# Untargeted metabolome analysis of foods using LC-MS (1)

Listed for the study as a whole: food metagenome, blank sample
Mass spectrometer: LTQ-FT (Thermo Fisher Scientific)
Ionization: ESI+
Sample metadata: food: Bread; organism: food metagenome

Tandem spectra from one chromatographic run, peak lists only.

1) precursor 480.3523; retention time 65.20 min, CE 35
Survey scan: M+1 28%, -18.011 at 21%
342.347	3
444.370	16
462.471	100

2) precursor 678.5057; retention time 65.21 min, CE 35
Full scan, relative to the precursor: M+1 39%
352.711	15
366.114	15
392.451	8
410.451	9
450.184	21
468.674	18
493.481	11
497.851	63
588.595	17
604.352	13
616.729	18
619.824	100
621.491	45
625.298	19
633.386	37
642.003	16
660.091	44
668.759	41

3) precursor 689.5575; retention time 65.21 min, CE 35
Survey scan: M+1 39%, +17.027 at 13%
346.991	43
371.066	8
433.394	6
493.072	10
510.681	13
512.552	7
525.038	15
527.664	11
543.531	7
565.804	17
579.821	6
600.483	8
601.634	18
622.176	14
627.091	24
667.322	22
671.576	100
672.246	9

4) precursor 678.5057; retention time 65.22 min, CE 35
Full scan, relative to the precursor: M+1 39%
250.301	24
349.120	22
450.961	60
464.399	30
469.463	22
479.519	18
489.460	23
512.613	37
517.372	18
518.446	76
536.663	21
551.324	44
564.597	23
589.273	19
643.117	15
643.918	23
661.047	100
667.118	45

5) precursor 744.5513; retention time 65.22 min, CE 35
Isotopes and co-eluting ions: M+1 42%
603.576	100
609.639	4
636.137	3
644.445	2
715.464	4
723.060	3
724.168	3
731.413	10

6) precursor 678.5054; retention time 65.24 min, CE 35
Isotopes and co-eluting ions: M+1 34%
361.367	36
365.354	91
380.683	11
450.453	30
464.268	36
468.526	73
475.494	26
496.159	10
517.127	11
568.425	52
601.824	20
607.001	27
618.452	44
619.435	52
642.372	50
659.753	46
660.743	100

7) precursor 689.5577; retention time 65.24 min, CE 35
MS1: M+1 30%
299.109	7
321.097	6
347.197	10
363.432	17
467.330	23
500.974	17
505.199	8
527.100	7
566.208	14
568.596	6
573.635	8
580.028	13
599.631	8
601.292	13
612.800	6
653.464	8
665.387	8
671.352	100

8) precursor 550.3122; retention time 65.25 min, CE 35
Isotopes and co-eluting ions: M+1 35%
184.183	15
265.268	22
408.369	14
411.899	6
431.082	20
434.177	18
469.657	9
477.086	7
479.205	25
482.152	6
483.414	12
496.456	13
513.555	9
514.199	29
515.103	14
532.338	100
533.171	13
538.228	16

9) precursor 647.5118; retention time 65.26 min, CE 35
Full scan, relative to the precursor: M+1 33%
183.908	49
332.050	7
369.185	7
483.490	15
501.273	17
540.407	6
541.531	5
557.478	23
565.557	5
570.346	8
578.296	8
602.512	9
603.523	100
604.564	37
615.007	15
619.536	28
629.076	33
629.829	49

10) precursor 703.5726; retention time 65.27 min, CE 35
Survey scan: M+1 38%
388.659	3
431.204	3
506.135	4
520.912	7
524.415	4
540.366	3
542.077	3
581.284	4
605.633	3
647.847	5
652.402	8
667.424	7
674.725	3
685.450	100
686.565	38
692.290	4
693.814	5

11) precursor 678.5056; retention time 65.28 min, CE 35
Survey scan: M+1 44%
280.029	34
369.107	32
371.957	31
383.295	7
478.491	7
549.570	27
582.178	19
607.586	20
619.340	18
625.029	51
635.453	11
639.195	23
641.726	14
649.435	100
660.198	37
673.898	60

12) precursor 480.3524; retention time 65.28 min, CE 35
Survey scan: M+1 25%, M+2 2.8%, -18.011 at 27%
343.131	5
385.477	3
427.493	4
444.724	5
445.493	20
462.521	32
463.413	100

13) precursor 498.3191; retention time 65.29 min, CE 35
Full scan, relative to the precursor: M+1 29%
184.128	19
258.148	2
385.708	2
480.345	100

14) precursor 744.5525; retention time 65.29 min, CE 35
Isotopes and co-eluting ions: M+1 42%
548.502	4
582.278	3
603.550	100
646.460	2
668.669	2
726.617	4

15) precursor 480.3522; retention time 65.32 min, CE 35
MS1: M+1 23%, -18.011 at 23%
343.256	4
444.510	3
445.413	11
462.552	22
463.467	100

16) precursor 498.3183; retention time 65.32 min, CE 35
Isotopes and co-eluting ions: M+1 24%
184.008	23
258.149	4
438.479	2
480.358	100
481.158	4

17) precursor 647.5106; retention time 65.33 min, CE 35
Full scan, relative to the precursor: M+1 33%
183.992	100
470.230	23
558.874	17
601.459	7
603.492	64
604.630	26
611.450	6
615.215	44
615.955	11
619.730	15
620.391	17
628.657	8
629.644	7

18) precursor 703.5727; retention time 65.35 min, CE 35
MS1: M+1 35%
381.164	12
427.215	8
507.717	73
514.419	8
517.149	3
520.727	8
574.325	5
596.085	6
627.798	9
628.448	34
667.358	18
668.728	11
669.703	7
677.743	23
686.446	100
687.573	26

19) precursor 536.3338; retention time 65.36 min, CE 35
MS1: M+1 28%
183.992	4
500.493	8
518.327	100

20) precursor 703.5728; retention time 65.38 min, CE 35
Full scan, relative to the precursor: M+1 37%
287.314	4
318.314	3
339.173	2
340.292	3
341.424	3
364.349	12
387.850	2
447.148	4
457.096	2
502.960	3
510.174	4
535.911	3
577.498	8
589.081	4
626.382	13
667.197	4
673.678	3
685.474	100

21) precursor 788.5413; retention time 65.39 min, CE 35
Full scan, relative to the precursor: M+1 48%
503.138	3
602.787	12
603.520	100
682.947	3
690.682	2
706.774	3
719.412	4
724.937	2
742.457	4
751.954	6
759.090	3
770.478	2
771.344	2

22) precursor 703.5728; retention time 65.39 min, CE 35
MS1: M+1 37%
316.392	44
422.838	57
446.676	17
467.486	9
540.215	79
559.877	18
574.417	32
594.533	10
628.413	16
669.405	20
681.702	18
686.207	74
687.333	58
688.368	13
694.464	100

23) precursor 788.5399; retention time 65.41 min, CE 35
444.475	4
522.297	2
601.668	2
602.700	6
603.666	100
632.753	5
767.306	2
770.498	6

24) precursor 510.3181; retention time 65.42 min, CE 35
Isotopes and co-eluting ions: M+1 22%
184.044	19
416.021	3
492.379	100
493.161	2

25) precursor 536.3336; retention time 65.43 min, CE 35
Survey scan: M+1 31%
183.847	3
500.417	5
518.330	100

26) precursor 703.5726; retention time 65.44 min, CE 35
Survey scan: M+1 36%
316.127	3
317.262	4
364.361	10
528.350	6
546.391	2
583.675	5
588.910	4
593.250	2
626.375	5
664.439	8
667.269	7
670.760	4
684.421	7
685.523	100
692.754	4

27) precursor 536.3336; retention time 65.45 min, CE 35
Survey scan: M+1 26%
500.411	4
518.436	100

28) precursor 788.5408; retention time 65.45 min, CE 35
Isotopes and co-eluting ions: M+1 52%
601.839	2
602.900	10
603.651	100
617.261	2
767.555	3
770.190	7
777.466	2

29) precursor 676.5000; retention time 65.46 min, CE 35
316.281	100
329.105	10
421.433	4
448.337	3
530.676	13
532.205	3
544.124	8
560.700	3
588.602	7
593.177	5
602.146	7
612.031	11
621.182	12
623.187	10
648.971	7
656.866	4
658.094	19
659.903	6

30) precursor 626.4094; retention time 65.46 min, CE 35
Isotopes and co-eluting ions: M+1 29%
326.307	3
368.420	2
410.307	3
446.351	6
530.245	3
582.914	2
590.327	17
607.858	8
608.492	100

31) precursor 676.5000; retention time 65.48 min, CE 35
297.303	16
308.038	18
310.766	30
350.289	20
429.725	38
453.205	30
470.882	17
481.422	100
576.351	19
581.844	25
589.874	28
602.729	24
616.394	19
617.130	60
630.080	34
649.677	45
654.004	69
658.353	88

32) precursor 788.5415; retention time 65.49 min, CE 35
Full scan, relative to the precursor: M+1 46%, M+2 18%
495.477	4
503.377	3
519.403	5
603.867	45
604.589	100
628.086	12
710.314	8
743.282	8
761.417	3

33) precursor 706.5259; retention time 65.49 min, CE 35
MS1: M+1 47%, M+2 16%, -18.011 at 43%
312.909	3
316.384	100
378.428	5
446.106	13
479.090	3
481.390	4
521.334	13
522.970	6
526.351	8
565.676	17
573.406	3
654.599	7
669.320	11
670.153	12
678.649	6
682.032	12
687.608	8
688.225	10

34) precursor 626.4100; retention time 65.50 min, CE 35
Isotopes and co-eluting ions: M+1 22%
326.359	3
410.440	12
446.537	4
530.344	4
590.516	7
608.435	100

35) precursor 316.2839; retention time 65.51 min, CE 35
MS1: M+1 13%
233.172	2
239.162	2
245.197	3
251.236	2
262.305	6
263.298	5
268.315	2
280.255	60
298.284	100

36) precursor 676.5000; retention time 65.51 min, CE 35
385.340	68
455.271	16
539.413	32
549.254	31
578.280	32
579.471	100
613.840	9
640.151	23
658.242	31

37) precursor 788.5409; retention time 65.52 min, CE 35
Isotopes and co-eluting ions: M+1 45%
347.013	4
381.207	3
434.420	2
551.141	4
571.296	3
601.517	3
603.585	45
604.558	100
617.773	5
650.371	3
662.786	8
667.864	3
683.581	3
699.976	5
723.262	5
762.760	3
769.817	5
771.314	5

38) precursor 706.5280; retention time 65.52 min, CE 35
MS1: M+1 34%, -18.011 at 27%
253.080	34
391.286	12
394.031	13
464.949	36
489.322	32
563.232	12
591.569	12
603.003	30
627.457	23
628.633	26
639.210	16
656.013	73
664.266	62
669.664	38
687.968	100
688.633	40
689.448	23
698.374	76

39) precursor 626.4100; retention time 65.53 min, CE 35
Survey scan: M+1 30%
446.378	4
530.267	3
590.362	21
608.401	100

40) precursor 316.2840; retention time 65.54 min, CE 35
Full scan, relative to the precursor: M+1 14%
251.194	3
263.328	3
268.330	2
280.288	54
298.257	100

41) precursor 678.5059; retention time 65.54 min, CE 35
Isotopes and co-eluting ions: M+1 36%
311.260	17
316.693	23
356.222	53
451.519	29
468.713	13
483.992	100
496.396	13
519.426	16
529.144	44
550.291	12
571.270	29
595.717	41
599.500	19
621.747	65
625.105	15
629.163	52
637.297	38
661.130	72

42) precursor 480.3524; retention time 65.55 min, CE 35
339.408	4
342.342	3
444.440	13
462.393	100

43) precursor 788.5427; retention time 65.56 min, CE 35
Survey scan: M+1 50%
603.406	22
604.632	100
612.685	5
689.448	2
742.991	5
762.297	6
770.170	3
771.220	10

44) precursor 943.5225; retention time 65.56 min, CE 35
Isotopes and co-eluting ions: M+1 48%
360.967	23
466.288	38
532.134	34
592.483	53
599.429	32
631.279	65
800.540	60
836.362	34
923.806	100
925.488	89

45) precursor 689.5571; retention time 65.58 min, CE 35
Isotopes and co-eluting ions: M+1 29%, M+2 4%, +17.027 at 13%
289.100	13
316.295	39
341.950	11
360.315	12
387.273	8
409.341	8
463.846	12
469.510	20
528.289	8
597.186	7
609.263	15
612.518	8
618.991	39
645.522	18
647.497	14
653.137	80
661.641	17
671.544	100

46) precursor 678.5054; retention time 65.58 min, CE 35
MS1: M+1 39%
195.137	4
232.275	10
307.379	6
325.673	36
366.126	5
423.046	7
423.781	21
451.166	22
476.913	17
523.497	3
535.666	14
565.127	19
604.366	55
607.197	19
636.520	81
643.230	27
661.530	100

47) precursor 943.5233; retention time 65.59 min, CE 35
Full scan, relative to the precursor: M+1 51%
337.377	35
549.186	13
585.404	22
599.490	37
622.455	12
627.342	17
675.712	17
739.471	24
744.437	58
752.674	13
800.468	99
815.871	9
892.162	11
906.879	10
914.556	28
924.382	46
925.046	21
931.318	100

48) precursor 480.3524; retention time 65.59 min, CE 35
339.367	6
342.185	4
384.422	3
444.443	14
462.374	100

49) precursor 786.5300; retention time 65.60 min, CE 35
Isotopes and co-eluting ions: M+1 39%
425.207	5
487.990	2
572.426	2
585.537	3
601.489	100
688.927	7
738.652	4
740.607	7
768.414	2
771.026	11
778.213	9

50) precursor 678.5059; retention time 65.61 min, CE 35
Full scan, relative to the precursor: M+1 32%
228.080	29
231.073	35
274.229	21
298.941	83
316.151	100
317.156	74
325.681	30
353.405	34
422.234	27
440.511	26
508.740	91
520.491	21
539.790	31
594.576	30
621.459	57
631.445	26
659.245	76
661.221	25

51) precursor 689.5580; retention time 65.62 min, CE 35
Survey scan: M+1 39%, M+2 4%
316.311	65
317.160	84
347.081	25
375.907	23
406.705	12
468.852	100
517.424	39
527.130	79
569.564	54
578.783	12
601.410	26
605.533	15
612.547	18
621.951	15
653.505	37
671.651	51

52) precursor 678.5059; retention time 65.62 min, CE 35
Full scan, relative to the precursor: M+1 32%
254.842	22
275.173	16
348.315	16
421.729	28
469.021	12
479.565	12
496.438	46
580.704	10
591.043	11
619.184	12
623.005	16
633.446	100
643.130	12
644.996	13
656.255	27
661.514	56
662.326	33
666.808	62

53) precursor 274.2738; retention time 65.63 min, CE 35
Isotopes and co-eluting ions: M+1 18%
238.195	2
256.221	100

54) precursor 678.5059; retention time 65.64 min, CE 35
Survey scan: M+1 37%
245.060	14
318.219	27
336.313	26
396.199	24
412.090	34
423.138	16
450.672	98
473.779	30
496.332	27
536.720	69
538.181	84
580.234	14
634.917	18
642.414	25
659.800	48
660.482	100
666.397	32
669.669	50

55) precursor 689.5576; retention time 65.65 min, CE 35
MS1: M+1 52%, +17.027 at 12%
357.099	12
368.737	22
377.425	8
379.457	11
433.681	15
450.500	7
476.145	33
557.302	10
568.430	7
570.102	12
593.148	15
601.228	10
606.958	18
635.375	7
645.411	16
667.363	11
669.701	11
671.487	100

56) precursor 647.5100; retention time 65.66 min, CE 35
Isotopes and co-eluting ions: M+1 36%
184.152	78
305.195	33
315.278	13
318.028	11
322.347	6
389.389	7
427.714	43
446.422	6
467.246	9
499.268	9
565.932	5
587.595	20
604.046	18
606.025	12
611.530	12
629.137	100
629.859	17
632.323	12

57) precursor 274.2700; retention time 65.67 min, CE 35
238.187	4
256.235	100

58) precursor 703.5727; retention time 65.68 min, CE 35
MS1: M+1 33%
447.223	2
460.354	4
486.963	4
501.573	3
503.424	3
599.463	2
626.492	3
627.175	8
644.585	4
648.125	2
665.355	3
676.881	2
679.405	2
684.891	18
685.578	100
686.493	36

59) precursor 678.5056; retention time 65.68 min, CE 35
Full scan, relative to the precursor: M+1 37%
274.287	27
318.377	23
365.161	14
367.327	12
421.155	17
422.490	14
442.333	17
496.369	16
498.358	15
596.037	23
627.232	11
628.600	27
639.931	33
647.392	39
650.268	37
659.633	100
660.428	32
670.558	14

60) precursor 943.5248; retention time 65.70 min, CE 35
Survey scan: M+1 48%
362.101	18
552.853	12
595.519	18
618.167	39
710.471	25
798.286	52
854.235	51
885.523	31
888.382	23
894.500	42
898.520	41
916.679	35
926.225	100

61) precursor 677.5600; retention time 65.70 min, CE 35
353.309	78
423.304	33
427.023	29
440.080	22
447.225	21
461.344	38
497.292	36
515.335	25
545.681	38
547.453	35
555.959	23
584.200	70
585.365	70
587.120	26
633.586	33
658.727	21
659.451	100
660.436	37

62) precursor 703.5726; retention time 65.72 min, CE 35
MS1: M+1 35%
317.358	2
561.511	5
626.413	9
627.372	7
634.802	2
643.695	2
685.542	100
686.572	35

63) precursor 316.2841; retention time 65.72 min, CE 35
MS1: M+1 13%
151.095	2
156.037	2
246.283	4
252.161	3
281.340	87
299.351	100

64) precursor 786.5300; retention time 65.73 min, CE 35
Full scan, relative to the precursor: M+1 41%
316.380	4
347.271	3
601.600	100
696.117	2
698.527	2
712.348	5
726.267	7
728.352	4
740.235	3
746.067	3
768.617	3
769.229	4
772.763	5

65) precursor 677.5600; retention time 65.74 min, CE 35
295.047	46
316.287	89
335.335	26
353.345	31
369.368	24
420.956	100
434.821	23
451.014	23
497.411	66
515.471	78
563.505	38
603.042	24
631.155	36
642.235	61
643.358	59
649.565	44
659.338	74
661.295	25

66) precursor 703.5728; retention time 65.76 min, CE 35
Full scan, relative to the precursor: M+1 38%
227.102	5
375.407	4
417.286	6
467.357	7
469.325	6
513.247	44
544.634	4
618.915	3
623.662	21
627.858	10
669.319	24
686.550	100
687.569	61
688.838	11

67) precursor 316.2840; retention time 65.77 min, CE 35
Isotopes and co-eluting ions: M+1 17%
222.087	2
240.288	2
246.276	2
252.182	3
263.172	4
281.244	65
299.277	100

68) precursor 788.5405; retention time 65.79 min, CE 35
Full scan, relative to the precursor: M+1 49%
503.382	3
598.508	3
603.566	100
634.176	3
690.925	2
713.722	2
727.960	3
728.876	2
742.555	2
752.350	4
770.254	4
779.023	3

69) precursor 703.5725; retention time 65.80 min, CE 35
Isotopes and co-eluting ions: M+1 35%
316.077	4
498.175	9
522.423	4
559.002	13
599.607	12
601.363	5
613.786	4
624.482	12
630.336	2
638.583	11
667.169	6
669.401	17
672.723	3
681.077	30
682.327	22
686.553	100
687.451	44
691.411	34

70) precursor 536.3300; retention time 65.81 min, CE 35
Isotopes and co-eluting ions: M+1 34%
500.465	4
518.415	100

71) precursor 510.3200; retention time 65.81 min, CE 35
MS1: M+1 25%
184.077	25
369.079	2
377.175	2
401.400	3
474.156	2
475.373	2
492.449	100

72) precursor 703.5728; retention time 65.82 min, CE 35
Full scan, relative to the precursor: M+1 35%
235.157	3
339.305	14
345.000	3
355.124	4
364.258	4
493.307	2
520.563	8
561.657	3
615.481	2
640.222	3
644.331	4
658.467	2
666.881	4
667.850	6
673.742	9
685.545	100

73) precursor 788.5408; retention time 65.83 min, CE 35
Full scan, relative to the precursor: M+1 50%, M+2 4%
482.755	3
603.469	100
716.342	2
742.676	2
756.576	2

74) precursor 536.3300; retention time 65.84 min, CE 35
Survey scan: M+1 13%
500.445	9
518.335	100
